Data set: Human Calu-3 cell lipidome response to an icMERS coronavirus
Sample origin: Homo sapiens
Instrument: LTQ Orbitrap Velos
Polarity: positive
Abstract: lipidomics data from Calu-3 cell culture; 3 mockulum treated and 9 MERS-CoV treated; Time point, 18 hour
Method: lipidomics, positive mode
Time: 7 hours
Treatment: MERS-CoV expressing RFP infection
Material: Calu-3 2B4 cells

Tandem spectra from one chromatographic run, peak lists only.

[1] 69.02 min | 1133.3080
strong (>30%): 149.045 221.084 222.085 223.080 225.043 281.051 282.051 283.048 341.017 342.017 343.015 355.069 356.070 357.067
medium (5-30%): 147.066 299.061 359.030 361.025

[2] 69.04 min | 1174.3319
strong (>30%): 566.648 608.857 622.851 1086.339 1089.817 1101.681 1138.238 1156.198 1157.264
medium (5-30%): 535.613 577.453 793.700 836.778 1075.279 1100.050 1113.807 1116.767 1152.843

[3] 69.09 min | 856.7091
strong (>30%): 183.976
medium (5-30%): 535.513 796.533 838.842 839.826
weak (<5%): 509.478 557.553 561.478 583.520 585.532 597.553 611.608 715.799 769.602 771.640 797.641 798.843 837.859

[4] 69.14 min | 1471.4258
strong (>30%): 1422.666 1423.336
medium (5-30%): 533.200 575.529 853.481 854.518 871.525 877.622 878.552 879.450 897.484 899.633 1199.978 1201.020 1215.843 1412.271 1454.310
weak (<5%): 1408.470

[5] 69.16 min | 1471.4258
strong (>30%): 1422.535
medium (5-30%): 871.652 877.579 879.557 897.647 1199.786 1200.655 1421.128 1421.896 1428.250 1435.787 1453.429 1454.296
weak (<5%): 853.731 880.565 903.607 1189.524 1215.664

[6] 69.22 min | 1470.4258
strong (>30%): 895.612 1421.480 1452.374
medium (5-30%): 811.770 830.954 867.664 869.619 875.617 876.272 877.590 903.500 1187.830 1188.798 1241.744 1261.109 1410.331 1413.152 1420.823

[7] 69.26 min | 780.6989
strong (>30%): 495.535 507.542 509.553 521.560 523.558 535.564 563.594
medium (5-30%): 479.539 481.501 493.568 537.576 549.577 577.601 763.800
weak (<5%): 339.357 591.648 745.603 762.978

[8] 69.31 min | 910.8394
strong (>30%): 184.073
medium (5-30%): 109.100 146.982 199.166 283.015 341.015 507.511 610.090 647.624 692.168 793.601 831.519 850.869 892.907
weak (<5%): 198.221 570.145 592.615 649.677

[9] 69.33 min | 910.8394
strong (>30%): 635.718 852.997 893.007 893.813
medium (5-30%): 441.420 469.457 507.562 581.605 633.781 634.761 735.681 825.849 831.563 833.624 847.740 850.802 851.648 863.755

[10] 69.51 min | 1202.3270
strong (>30%): 149.045 207.032 221.084 225.043 281.050 299.061 341.017 355.069 359.028
medium (5-30%): 147.065 239.095 266.999 285.009 326.966 344.975 400.983 415.036 429.087

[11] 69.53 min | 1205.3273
strong (>30%): 147.065 149.045 207.032 221.084 225.043 281.050 282.050 299.061 341.017 342.017 355.068 356.068 359.029
medium (5-30%): 222.084 283.048 285.009 360.030 415.035

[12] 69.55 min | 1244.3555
strong (>30%): 665.825 1102.907 1185.166 1227.219 1228.322 1236.169
medium (5-30%): 678.998 928.275 933.463 953.019 976.508 1160.720 1187.218 1188.042 1199.174 1200.760 1202.269 1210.453

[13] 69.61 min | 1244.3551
strong (>30%): 437.478 580.657 664.859 900.114 1143.457 1185.002 1226.157 1227.187 1235.166
medium (5-30%): 393.411 528.262 802.846 825.235 859.247 875.889 1115.942 1183.139 1203.197

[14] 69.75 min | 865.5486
strong (>30%): 473.573 491.557
medium (5-30%): 340.049 848.456
weak (<5%): 805.725 806.818 847.290

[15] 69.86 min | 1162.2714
strong (>30%): 580.638 581.641 582.644
medium (5-30%): 583.647
weak (<5%): 563.632

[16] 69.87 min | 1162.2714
strong (>30%): 580.873 581.765 582.678

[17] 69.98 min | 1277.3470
strong (>30%): 147.065 149.045 207.032 221.084 225.042 281.051 285.009 299.061 341.017 355.069 359.027
medium (5-30%): 222.085 239.095 266.999 282.051 342.018 356.070 415.036

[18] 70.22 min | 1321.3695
strong (>30%): 1261.252 1291.847 1303.309 1304.313
medium (5-30%): 524.546 628.765 1081.113 1085.287 1159.955 1176.300 1219.220 1234.278 1260.539 1262.345 1263.254 1283.057 1284.224 1285.176

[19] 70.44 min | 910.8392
strong (>30%): 565.578 637.614 875.846 893.830
medium (5-30%): 563.558 577.593 589.643 591.595 611.551 623.573 625.610 651.680 828.759 893.009
weak (<5%): 311.215 313.332 852.941 892.254

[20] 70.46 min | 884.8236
strong (>30%): 537.540 551.542 565.529 611.597 802.771 849.953 866.811 867.868
medium (5-30%): 184.025 563.648 597.611 625.659 627.611 628.655 824.743 825.882 827.036 848.952

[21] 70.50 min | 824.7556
strong (>30%): 524.562 525.534 550.572 551.542 578.606 579.564
medium (5-30%): 523.543 549.540 552.566 553.544 577.606 807.770
weak (<5%): 522.643

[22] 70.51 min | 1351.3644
strong (>30%): 149.045 207.032 221.084 225.042 281.051 285.009 299.061 341.017 355.069 359.029
medium (5-30%): 147.066 266.998 282.051 342.019 343.016 356.071 400.982 415.034

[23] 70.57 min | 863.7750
strong (>30%): 313.321 551.654 569.618 607.626 846.027 846.889
medium (5-30%): 523.587 533.565 535.498 563.641 564.576 576.629 589.879 590.592 803.630 804.983 805.964 845.209

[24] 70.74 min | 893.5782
strong (>30%): 501.540 519.576
medium (5-30%): 340.048 611.568 636.552 637.526 833.788 834.776 874.926 875.849 876.660
weak (<5%): 431.510 610.706 623.541 639.300 650.694 808.715 835.557

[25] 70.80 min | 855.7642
strong (>30%): 572.606 573.597 597.620 598.626 599.603 600.613
medium (5-30%): 510.669 570.673 571.580 574.594 575.590 577.687 601.633 626.621 627.639 796.838 837.844 838.822

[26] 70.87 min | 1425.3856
strong (>30%): 149.045 207.032 221.084 225.042 281.051 285.009 299.061 341.017 355.069 359.027
medium (5-30%): 147.065 239.095 266.998 282.051 326.965 342.018 344.975 356.069

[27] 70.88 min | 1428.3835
strong (>30%): 147.066 149.044 207.032 221.084 225.042 266.998 281.050 282.051 285.009 299.062 341.016
medium (5-30%): 223.081 239.095 283.048 300.062 355.069 359.027 402.983

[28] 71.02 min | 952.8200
strong (>30%): 605.755 606.711 607.654 653.657 935.890
medium (5-30%): 603.679 650.666 651.659 652.687 917.913 934.887
weak (<5%): 293.275 311.269 312.281 339.365 649.675 679.666 867.856

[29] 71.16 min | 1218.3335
strong (>30%): 608.670 609.673 610.676
medium (5-30%): 296.331 297.334 352.393 353.397 591.662 592.666 611.680
weak (<5%): 298.338 354.400 590.660

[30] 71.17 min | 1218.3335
strong (>30%): 609.152 609.876 610.621

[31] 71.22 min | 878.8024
strong (>30%): 577.749 578.694 579.606 604.645 605.618
medium (5-30%): 603.674 861.885
weak (<5%): 550.608 860.950

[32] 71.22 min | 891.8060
strong (>30%): 95.085 97.101 109.101 123.117 137.130 283.262 313.252 492.562 551.479 579.521 580.533 591.532 592.529 644.299 708.817 712.428 766.180 780.352

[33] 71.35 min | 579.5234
strong (>30%): 239.236 240.230 265.257 266.242
medium (5-30%): 123.085 135.031 137.067 149.086 151.080 165.142 247.242 248.229 267.240 313.316 314.307 321.301 322.298 504.578

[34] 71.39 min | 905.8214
strong (>30%): 604.606 605.589 606.561 888.851
medium (5-30%): 601.556 603.616 621.517 649.536
weak (<5%): 577.622 578.647 579.579 602.587 607.649 631.682 632.706 633.679 870.888 887.952

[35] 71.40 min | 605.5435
strong (>30%): 265.234 266.222
medium (5-30%): 135.033 149.049 151.101 163.085 165.047 247.226 248.214 267.276 293.244 321.296 322.277 339.321 340.300 341.298 530.562 531.617

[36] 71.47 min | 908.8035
strong (>30%): 563.637 625.629 626.635 891.867
medium (5-30%): 603.638 609.611 623.617 624.613 627.647 651.634
weak (<5%): 311.279 597.601 599.627 600.640 604.665 628.635 649.613 652.656

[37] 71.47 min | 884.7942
strong (>30%): 184.073
medium (5-30%): 577.520 578.521 579.524 580.531 599.496 600.501 601.506 602.512 605.543 606.540 626.516 627.522 628.525
weak (<5%): 467.259 603.520 604.530 630.557

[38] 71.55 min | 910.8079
strong (>30%): 563.638 564.626 565.603 627.602 653.628 893.882
medium (5-30%): 610.612 611.619 624.621 625.561 626.587 628.708 629.598 650.691 651.605 652.617 893.120
weak (<5%): 312.209

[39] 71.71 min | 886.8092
strong (>30%): 184.073
medium (5-30%): 185.076 289.252 290.255 579.527 580.533 630.556
weak (<5%): 279.085 325.401 406.784 436.091 511.476 546.502 608.604 657.786 831.850 848.085 868.908

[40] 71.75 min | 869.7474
strong (>30%): 537.580 538.613 585.561 587.592 599.585 612.655 613.610
medium (5-30%): 313.251 314.258 539.590 573.543 591.603 601.589 611.644 626.594 627.621 628.618 851.860

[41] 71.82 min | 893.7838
strong (>30%): 563.580 611.582
medium (5-30%): 313.232 579.581 591.588 592.609 593.578 594.589 606.607 619.592 637.569 651.570 653.595 875.808 876.809
weak (<5%): 369.270 605.567 607.616

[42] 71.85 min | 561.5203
strong (>30%): 289.267 307.266 543.442
medium (5-30%): 121.041 123.037 134.999 137.060 149.051 163.037 177.143 191.064 219.123 237.135 261.304 279.238 295.258 305.318 503.165

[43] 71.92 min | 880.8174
strong (>30%): 578.633 579.631 580.628 581.601 606.652 607.619
medium (5-30%): 552.591 553.595 577.644 605.652 863.853
weak (<5%): 551.578

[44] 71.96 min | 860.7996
strong (>30%): 184.073
medium (5-30%): 185.077 186.078
weak (<5%): 124.999 267.268

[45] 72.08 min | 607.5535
strong (>30%): 265.249 266.254 267.251 268.260
medium (5-30%): 135.038 137.053 149.093 165.103 247.237 248.231 249.261 293.277 294.291 321.318 322.321 341.318 342.348 532.617

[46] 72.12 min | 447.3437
strong (>30%): 141.060 289.089 307.163
medium (5-30%): 85.033 99.059 148.936
weak (<5%): 429.348

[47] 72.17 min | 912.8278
strong (>30%): 563.608 566.636 567.666 627.620 628.631 629.624 895.909
medium (5-30%): 565.648 601.644 613.640 625.627 626.622 630.675 639.636 653.631 654.656 655.636 895.249

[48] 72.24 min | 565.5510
strong (>30%): 239.234 253.298 281.270 309.349 547.574 548.500
medium (5-30%): 141.053 155.115 169.064 183.162 225.243 263.309 291.317 297.272 299.372 325.369 505.474 546.624

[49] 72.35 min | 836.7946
strong (>30%): 537.604 563.627
medium (5-30%): 549.640 551.695 565.616 577.614 591.716 818.655 819.829
weak (<5%): 535.585 578.707 579.743

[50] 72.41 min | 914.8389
strong (>30%): 566.678 897.948
medium (5-30%): 565.674 567.657 612.649 613.678 640.734 641.696 897.204
weak (<5%): 593.723 626.654 627.626 629.674 639.788 654.673 655.693 896.072

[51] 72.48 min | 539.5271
strong (>30%): 141.107 225.163 226.197 264.233 281.231 282.263 283.316 298.353
medium (5-30%): 127.051 142.077 155.084 156.122 169.149 240.258 263.242 297.243 299.331 521.524

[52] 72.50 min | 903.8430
strong (>30%): 603.645 604.633 886.888
medium (5-30%): 576.547 580.700 602.778 605.711 606.737 630.714 709.055 843.877 869.018 885.944
weak (<5%): 579.741 619.769 710.107 845.820 885.148

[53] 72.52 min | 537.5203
strong (>30%): 300.341
medium (5-30%): 141.146 155.080 169.174 225.270 226.260 239.276 263.242 264.241 281.236 282.233 297.259 298.291 520.787
weak (<5%): 127.010 137.156 142.076 156.138

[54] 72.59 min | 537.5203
strong (>30%): 155.133 225.216 281.206 297.238
medium (5-30%): 99.107 113.076 127.092 141.080 169.115 183.068 239.231 253.272 257.236 263.178 282.153 309.327 519.533 520.233

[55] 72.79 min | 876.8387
strong (>30%): 577.565 603.575
medium (5-30%): 575.545 605.543 859.823
weak (<5%): 549.526 563.655 579.562 591.606 858.920

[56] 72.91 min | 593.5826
strong (>30%): 309.278 575.544 576.497
medium (5-30%): 155.059 183.139 253.251 267.321 281.338 310.355 325.379 327.358 337.416 398.918 517.503 533.352 535.517 557.469 584.977

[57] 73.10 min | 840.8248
strong (>30%): 566.640 567.557 822.782
medium (5-30%): 474.394 538.544 552.449 553.686 559.582 565.633 594.575 780.702 781.632 782.913 783.830 793.640 796.618 823.640 824.672

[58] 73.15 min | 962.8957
strong (>30%): 577.773 578.742 579.697 606.745 660.863 661.850 662.800 663.729 688.811 689.744
medium (5-30%): 605.769 607.740 633.795 634.784 659.848 687.847 944.991 945.990

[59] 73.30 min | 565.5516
strong (>30%): 253.270 281.263 291.355 309.314 547.655 548.544
medium (5-30%): 127.103 141.079 155.132 169.218 183.178 197.223 211.270 239.246 297.366 325.345 505.590 507.438

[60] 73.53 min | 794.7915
strong (>30%): 353.403 381.441 409.482 423.509 451.527 479.558 507.617
medium (5-30%): 325.367 339.387 367.421 395.461 437.502 465.550 493.586 521.633 535.602
weak (<5%): 311.362 523.548
